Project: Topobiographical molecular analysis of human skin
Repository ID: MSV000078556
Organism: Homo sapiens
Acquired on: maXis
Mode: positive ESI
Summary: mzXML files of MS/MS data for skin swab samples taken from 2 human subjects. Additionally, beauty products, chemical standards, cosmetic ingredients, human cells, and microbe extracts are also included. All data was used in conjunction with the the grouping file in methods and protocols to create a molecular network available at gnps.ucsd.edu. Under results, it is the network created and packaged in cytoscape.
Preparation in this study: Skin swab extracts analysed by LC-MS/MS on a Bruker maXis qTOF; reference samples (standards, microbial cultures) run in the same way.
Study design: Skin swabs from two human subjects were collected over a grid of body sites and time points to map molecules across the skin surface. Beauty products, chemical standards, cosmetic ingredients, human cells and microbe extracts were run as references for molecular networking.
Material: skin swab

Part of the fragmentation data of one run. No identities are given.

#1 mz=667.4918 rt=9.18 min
664.509 (1000), 665.009 (590)
667.486 (573), 665.510 (329)
655.992 (208), 656.500 (185)
173.154 (167), 115.110 (154)
298.743 (85), 657.004 (81)

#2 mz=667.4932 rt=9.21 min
664.510 (1000), 665.011 (775)
667.490 (624), 665.513 (384)
173.153 (151), 655.995 (137)
656.501 (130), 115.110 (91)
117.089 (76), 231.196 (62)

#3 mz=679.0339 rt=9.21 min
365.134 (1000), 679.026 (924)
337.103 (398), 366.133 (253)
676.717 (193), 677.456 (177)
173.153 (149), 675.466 (116)
117.087 (104), 356.776 (104)

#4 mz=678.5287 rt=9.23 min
678.526 (1000), 365.135 (272)
337.102 (145), 675.472 (144)
674.979 (111), 676.481 (96)
338.108 (77), 675.975 (74)
233.170 (62), 115.111 (56)

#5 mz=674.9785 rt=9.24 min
674.969 (1000), 365.134 (565)
337.100 (377), 670.515 (335)
670.967 (293), 173.151 (272)
671.469 (267), 672.495 (230)
671.532 (209), 670.014 (183)

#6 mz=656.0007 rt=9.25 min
655.996 (1000), 173.152 (487)
115.110 (301), 269.719 (265)
231.194 (225), 298.739 (208)
301.214 (135), 117.090 (125)
289.236 (108), 356.777 (106)

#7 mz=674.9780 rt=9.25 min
674.973 (1000), 365.136 (329)
671.461 (252), 670.969 (229)
173.151 (201), 671.479 (195)
337.097 (188), 117.090 (185)
115.110 (157), 666.454 (139)

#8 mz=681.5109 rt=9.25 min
678.526 (1000), 679.025 (725)
679.525 (477), 681.502 (325)
365.135 (151), 678.451 (133)
173.151 (121), 337.102 (92)
670.515 (91), 115.110 (78)

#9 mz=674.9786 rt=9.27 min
674.972 (1000), 670.008 (176)
671.474 (166), 670.963 (139)
670.512 (138), 117.090 (99)
173.152 (91), 289.238 (89)
666.467 (89), 365.132 (87)

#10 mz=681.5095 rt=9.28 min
678.524 (1000), 679.027 (930)
681.502 (403), 679.529 (400)
365.135 (98), 670.010 (60)
670.511 (51), 677.951 (49)
678.453 (49), 231.195 (44)

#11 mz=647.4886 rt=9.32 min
173.152 (1000), 233.174 (471)
117.090 (469), 175.132 (438)
291.215 (340), 231.194 (318)
115.110 (293), 349.257 (192)
337.105 (170), 524.380 (164)

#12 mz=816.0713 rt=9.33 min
812.091 (1000), 812.595 (883)
813.094 (880), 814.569 (797)
813.596 (372), 816.070 (217)
814.095 (157), 173.153 (69)
272.193 (55), 372.246 (55)

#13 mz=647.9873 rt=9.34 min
173.153 (1000), 115.112 (797)
231.194 (767), 233.172 (472)
117.090 (448), 337.105 (362)
175.132 (325), 349.251 (319)
234.174 (301), 523.380 (288)

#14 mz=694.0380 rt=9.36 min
694.031 (1000), 691.020 (197)
691.519 (176), 115.108 (146)
685.523 (139), 686.034 (139)
173.152 (136), 685.016 (112)
692.463 (105), 117.054 (98)

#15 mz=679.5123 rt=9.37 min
365.136 (1000), 677.957 (646)
675.970 (520), 337.106 (377)
173.152 (274), 677.458 (251)
670.517 (211), 676.487 (202)
339.109 (170), 366.137 (161)

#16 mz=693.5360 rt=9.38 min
693.530 (1000), 685.021 (72)
173.154 (55), 685.520 (53)
688.001 (49), 117.089 (46)
115.073 (43), 686.018 (42)
688.499 (41), 251.124 (36)

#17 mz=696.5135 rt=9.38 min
693.527 (1000), 694.533 (996)
694.030 (957), 696.511 (835)
117.090 (193), 115.110 (137)
685.022 (137), 173.152 (119)
311.295 (85), 692.519 (78)

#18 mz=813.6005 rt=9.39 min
812.092 (1000), 810.114 (678)
810.617 (505), 809.612 (378)
811.115 (269), 813.599 (173)
173.152 (159), 117.090 (69)
811.620 (58), 231.195 (56)

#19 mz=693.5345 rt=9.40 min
693.528 (1000), 685.515 (65)
685.023 (61), 115.111 (52)
686.018 (47), 173.154 (47)
175.131 (33), 231.193 (33)
298.739 (32), 269.720 (31)

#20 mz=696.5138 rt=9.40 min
693.529 (1000), 694.030 (799)
696.510 (364), 694.532 (356)
685.523 (102), 115.111 (65)
685.009 (54), 173.151 (53)
174.159 (40), 231.192 (39)

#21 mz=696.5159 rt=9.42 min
693.533 (1000), 694.034 (926)
696.513 (543), 694.535 (321)
173.152 (73), 685.021 (72)
685.519 (52), 231.195 (48)
115.110 (44), 117.090 (42)

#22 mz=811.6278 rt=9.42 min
809.614 (1000), 810.116 (790)
173.152 (162), 811.623 (140)
115.112 (115), 117.091 (106)
233.174 (90), 157.124 (49)
231.194 (43), 371.232 (42)

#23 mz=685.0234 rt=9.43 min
685.015 (1000), 173.151 (482)
115.111 (287), 231.195 (246)
356.777 (200), 298.744 (159)
289.240 (157), 117.090 (149)
175.132 (149), 330.237 (149)

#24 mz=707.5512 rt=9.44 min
707.548 (1000), 365.135 (788)
704.004 (257), 704.497 (235)
705.500 (215), 366.134 (177)
117.087 (174), 233.173 (122)
115.109 (116), 173.154 (116)

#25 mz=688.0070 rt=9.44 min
685.020 (1000), 685.516 (917)
173.153 (612), 686.023 (489)
231.196 (348), 117.089 (276)
688.001 (244), 233.175 (218)
269.723 (193), 289.239 (193)

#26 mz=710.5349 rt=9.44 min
707.545 (1000), 708.048 (822)
708.550 (480), 710.526 (325)
365.137 (274), 366.134 (212)
706.980 (134), 707.462 (106)
97.100 (102), 117.090 (87)

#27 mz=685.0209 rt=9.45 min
685.015 (1000), 173.153 (410)
231.193 (262), 115.111 (243)
233.173 (150), 269.718 (147)
327.762 (127), 289.236 (126)
298.739 (118), 272.197 (116)

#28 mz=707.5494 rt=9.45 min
707.545 (1000), 365.136 (277)
705.000 (162), 704.501 (142)
703.991 (122), 705.498 (103)
173.153 (87), 366.138 (73)
115.073 (54), 117.092 (54)

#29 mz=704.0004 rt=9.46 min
703.997 (1000), 365.134 (505)
173.153 (349), 700.498 (326)
699.993 (286), 115.111 (183)
701.039 (176), 117.087 (153)
701.511 (140), 233.162 (116)

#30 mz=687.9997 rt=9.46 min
685.017 (1000), 685.521 (801)
686.019 (605), 173.151 (507)
269.721 (451), 687.995 (354)
115.110 (286), 233.175 (263)
298.739 (246), 117.090 (182)

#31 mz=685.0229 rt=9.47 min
685.016 (1000), 173.153 (532)
269.719 (312), 231.193 (293)
115.110 (285), 298.739 (271)
233.173 (212), 327.760 (163)
117.089 (134), 289.236 (124)

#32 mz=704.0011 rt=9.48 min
703.993 (1000), 699.992 (372)
365.133 (256), 700.493 (231)
173.151 (191), 700.990 (137)
115.111 (129), 699.537 (127)
231.196 (119), 702.169 (106)

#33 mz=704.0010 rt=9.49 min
703.996 (1000), 699.993 (252)
700.490 (252), 365.134 (204)
701.009 (174), 173.153 (142)
699.032 (95), 115.112 (79)
698.993 (78), 366.142 (76)

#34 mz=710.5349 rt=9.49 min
707.545 (1000), 708.046 (950)
708.548 (455), 710.525 (354)
365.137 (109), 707.476 (105)
173.153 (99), 706.976 (93)
115.111 (87), 117.092 (52)

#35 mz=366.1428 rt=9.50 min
366.138 (1000), 239.160 (96)
245.171 (91), 243.089 (87)
301.132 (87)

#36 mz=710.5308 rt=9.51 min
707.547 (1000), 708.048 (971)
708.549 (413), 710.526 (379)
706.976 (77), 707.475 (68)
173.151 (66), 365.135 (65)
706.472 (53), 707.972 (50)

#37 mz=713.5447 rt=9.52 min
710.524 (1000), 710.023 (733)
711.027 (567), 711.521 (182)
712.031 (182), 687.514 (76)
710.446 (65), 231.195 (61)
685.532 (51), 685.020 (49)

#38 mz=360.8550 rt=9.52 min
163.074 (1000), 105.031 (237)
192.940 (183), 343.148 (129)
141.121 (91), 295.179 (83)
277.917 (75), 359.116 (54)

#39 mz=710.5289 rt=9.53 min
707.547 (1000), 708.048 (940)
708.549 (501), 710.524 (276)
365.134 (133), 707.478 (108)
706.975 (106), 173.152 (84)
706.480 (72), 707.969 (61)

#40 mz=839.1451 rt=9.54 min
839.133 (1000), 173.151 (263)
117.090 (231), 291.212 (199)
698.988 (191), 698.488 (187)
115.112 (167), 837.617 (147)
231.190 (143), 453.370 (108)

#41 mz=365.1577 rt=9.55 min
243.100 (1000), 107.967 (889)
274.246 (889), 331.236 (852)
345.166 (815), 151.098 (741)
282.809 (741), 363.215 (556)

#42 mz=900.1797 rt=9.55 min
897.677 (1000), 897.176 (980)
896.678 (928), 173.152 (514)
233.172 (283), 898.189 (235)
898.666 (207), 698.497 (163)
699.475 (163), 117.089 (159)

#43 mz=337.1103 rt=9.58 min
162.808 (1000), 155.063 (931)
215.058 (896), 149.059 (862)
277.181 (828), 158.073 (759)
123.115 (690), 319.183 (690)
184.885 (552)

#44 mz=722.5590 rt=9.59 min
722.551 (1000), 173.152 (212)
720.628 (147), 159.140 (112)
117.087 (104), 231.192 (104)
115.111 (97), 705.487 (97)
719.474 (97), 719.835 (94)

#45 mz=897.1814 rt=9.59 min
897.181 (1000), 173.153 (325)
115.111 (150), 214.152 (122)
231.193 (117), 175.132 (111)
117.091 (108), 888.656 (103)
233.175 (94), 895.614 (94)

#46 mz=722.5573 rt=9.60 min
722.553 (1000), 173.152 (156)
714.040 (103), 721.026 (81)
115.110 (73), 175.135 (63)
117.092 (52), 233.168 (49)
231.195 (40), 232.850 (36)

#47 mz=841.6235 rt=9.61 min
839.142 (1000), 838.637 (917)
839.645 (559), 841.619 (544)
173.153 (185), 115.111 (146)
117.091 (119), 175.130 (104)
289.240 (99), 838.284 (99)

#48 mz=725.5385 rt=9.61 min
723.054 (1000), 722.550 (891)
723.556 (494), 725.533 (447)
173.154 (211), 714.027 (117)
115.112 (84), 722.319 (80)
117.091 (79), 715.046 (74)

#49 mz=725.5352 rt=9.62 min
722.554 (1000), 723.055 (788)
725.534 (662), 723.557 (382)
117.090 (134), 115.111 (110)
173.153 (93), 714.035 (90)
714.542 (89), 175.132 (65)

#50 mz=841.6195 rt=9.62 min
839.138 (1000), 839.641 (648)
838.634 (634), 841.616 (613)
173.153 (132), 117.089 (118)
830.124 (99), 115.112 (84)
175.130 (75), 289.230 (60)

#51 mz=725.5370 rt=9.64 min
723.052 (1000), 722.550 (942)
725.530 (765), 723.554 (551)
173.151 (141), 115.111 (76)
231.193 (69), 714.040 (66)
117.091 (53), 714.543 (46)

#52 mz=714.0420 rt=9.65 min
714.037 (1000), 173.152 (356)
327.758 (322), 174.157 (284)
231.192 (279), 405.328 (245)
233.172 (240), 385.802 (226)
301.209 (216), 117.086 (192)

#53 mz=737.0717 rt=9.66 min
737.073 (1000), 734.015 (224)
731.020 (191), 735.509 (191)
733.521 (158), 734.530 (153)
116.116 (147), 735.419 (147)
205.074 (131), 703.957 (131)

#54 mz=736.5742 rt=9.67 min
736.569 (1000), 733.011 (272)
734.528 (231), 734.019 (205)
733.525 (199), 173.155 (144)
735.017 (109), 725.505 (99)
120.989 (96), 729.566 (93)

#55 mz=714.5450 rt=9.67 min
714.540 (1000), 173.153 (566)
269.719 (434), 115.111 (347)
298.737 (338), 231.194 (301)
330.237 (194), 233.173 (183)
117.090 (156), 175.131 (154)

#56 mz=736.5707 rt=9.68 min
736.569 (1000), 733.520 (224)
733.019 (219), 734.019 (168)
173.150 (123), 734.078 (121)
115.109 (112), 233.167 (94)
234.176 (94), 175.132 (87)

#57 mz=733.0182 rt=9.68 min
733.019 (1000), 729.021 (578)
729.514 (332), 728.037 (152)
173.151 (128), 501.324 (107)
730.529 (107), 331.194 (93)
146.108 (90), 729.365 (90)

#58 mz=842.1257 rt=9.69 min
839.140 (1000), 839.642 (701)
838.637 (604), 842.119 (466)
840.138 (371), 173.151 (229)
231.192 (131), 115.111 (123)
117.090 (121), 233.174 (90)

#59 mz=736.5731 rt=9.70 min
736.570 (1000), 733.520 (352)
733.020 (234), 734.025 (169)
117.092 (132), 175.133 (78)
115.111 (73), 734.528 (72)
173.152 (69), 233.175 (58)

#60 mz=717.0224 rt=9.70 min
714.539 (1000), 714.039 (889)
173.152 (683), 715.043 (605)
717.023 (456), 115.109 (345)
269.719 (263), 327.758 (252)
233.173 (217), 175.132 (202)
